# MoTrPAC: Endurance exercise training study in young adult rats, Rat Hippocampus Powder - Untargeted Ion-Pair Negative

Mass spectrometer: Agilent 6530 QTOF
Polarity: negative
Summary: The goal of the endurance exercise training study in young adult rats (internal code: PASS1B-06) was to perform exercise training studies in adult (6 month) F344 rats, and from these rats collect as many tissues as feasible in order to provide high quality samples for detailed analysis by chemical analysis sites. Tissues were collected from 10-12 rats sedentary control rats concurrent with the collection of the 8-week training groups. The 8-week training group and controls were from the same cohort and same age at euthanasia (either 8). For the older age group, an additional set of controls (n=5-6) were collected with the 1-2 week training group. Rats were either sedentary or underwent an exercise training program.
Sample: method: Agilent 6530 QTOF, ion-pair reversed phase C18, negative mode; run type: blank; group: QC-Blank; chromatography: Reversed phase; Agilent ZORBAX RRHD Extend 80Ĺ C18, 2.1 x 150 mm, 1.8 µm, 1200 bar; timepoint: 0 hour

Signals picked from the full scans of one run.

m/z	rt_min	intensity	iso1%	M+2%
718.417	15.01	1.9e4	46	14
655.422	15.01	8.5e3	44	19
679.110	15.04	4.3e3	24	-
421.204	15.04	2.9e3	-	-
339.200	15.06	4.8e4	23	7
603.404	15.06	7.7e3	36	19
509.155	15.06	5.2e3	19	-
764.087	15.06	3.7e3	33	-
1103.999	15.06	2.5e3	-	-
424.177	15.07	6.6e3	32	13
849.065	15.07	3.4e3	29	-
337.206	15.07	3.1e3	-	-
934.043	15.07	2.6e3	28	-
594.132	15.09	3.8e3	29	-
1019.019	15.09	2.3e3	35	30
307.196	15.11	2.4e3	-	-
573.423	15.16	3.0e3	-	-
381.232	15.16	2.8e3	-	-
425.259	15.21	2.6e3	-	-
544.329	15.24	1.3e4	34	9
481.334	15.24	3.6e3	-	-
528.476	15.29	3.1e3	37	-
112.986	15.29	2.7e3	-	-
557.322	15.32	1.7e4	31	8
554.347	15.32	1.1e4	22	8
812.255	15.32	4.0e3	32	15
897.231	15.32	3.4e3	35	-
227.202	15.32	3.2e3	-	-
982.210	15.32	2.8e3	27	-
727.277	15.32	2.4e3	31	-
309.205	15.32	2.1e3	-	-
642.300	15.34	3.1e3	-	-
583.337	15.42	5.6e3	-	-
580.362	15.44	3.2e3	36	-
1062.016	15.46	2.6e3	-	-
543.449	15.46	2.1e3	-	-
982.991	15.47	2.9e5	20	4
980.015	15.47	1.3e5	22	4
338.195	15.51	2.7e3	-	-
253.217	15.52	5.0e3	17	-
335.221	15.52	3.2e3	-	-
473.283	15.56	6.5e4	27	5
737.487	15.56	5.6e3	46	-
558.261	15.56	4.4e3	29	-
303.233	15.57	3.7e3	-	-
385.236	15.59	2.1e3	-	-
279.233	15.67	6.6e3	23	-
361.236	15.67	3.1e3	20	-
585.352	16.02	1.0e4	27	8
582.377	16.02	6.0e3	37	-
670.330	16.02	2.2e3	-	-
340.210	16.06	1.6e4	23	-
419.239	16.06	7.2e3	21	-
504.216	16.06	4.8e3	-	-
585.527	16.06	2.5e3	56	-
619.435	16.06	2.3e3	-	-
586.218	16.06	2.1e3	-	-
255.233	16.07	6.7e4	18	-
337.236	16.07	1.9e4	22	3
533.455	16.07	1.2e4	42	9
511.473	16.07	9.7e3	39	9
422.214	16.07	7.2e3	-	-
615.458	16.07	5.1e3	35	-
425.188	16.07	3.5e3	-	-
501.242	16.07	3.4e3	29	-
618.432	16.07	3.3e3	-	-
507.191	16.07	2.9e3	26	-
583.245	16.09	2.4e3	-	-
366.227	16.19	4.5e3	38	-
281.249	16.21	1.4e4	17	-
363.252	16.21	4.7e3	24	-
445.255	16.21	2.3e3	-	-
470.262	16.42	8.9e3	43	16
996.742	16.42	8.1e3	12	-
130.944	16.44	2.2e3	-	-
978.595	16.51	3.3e4	68	20
915.599	16.51	2.3e4	68	24
141.017	16.51	2.1e3	-	-
417.322	16.74	4.1e3	23	-
392.976	16.75	2.3e3	-	-
847.562	16.90	2.5e3	-	-
614.251	17.02	2.2e3	-	-
283.264	17.04	8.9e4	18	3
365.267	17.04	2.3e4	23	5
368.242	17.04	2.2e4	21	-
589.518	17.04	1.5e4	47	7
450.245	17.04	9.3e3	23	-
567.535	17.04	8.8e3	48	9
532.248	17.04	5.0e3	25	-
951.896	17.04	4.7e3	69	43
671.520	17.04	4.2e3	44	-
453.220	17.04	3.9e3	37	-
674.496	17.04	3.8e3	41	-
985.831	17.04	3.6e3	84	29
613.558	17.04	2.1e3	61	-
447.271	17.05	7.7e3	29	-
535.223	17.05	2.9e3	28	-
529.273	17.07	3.2e3	33	-
409.310	17.20	4.8e3	-	-
146.966	17.35	1.4e4	-	-
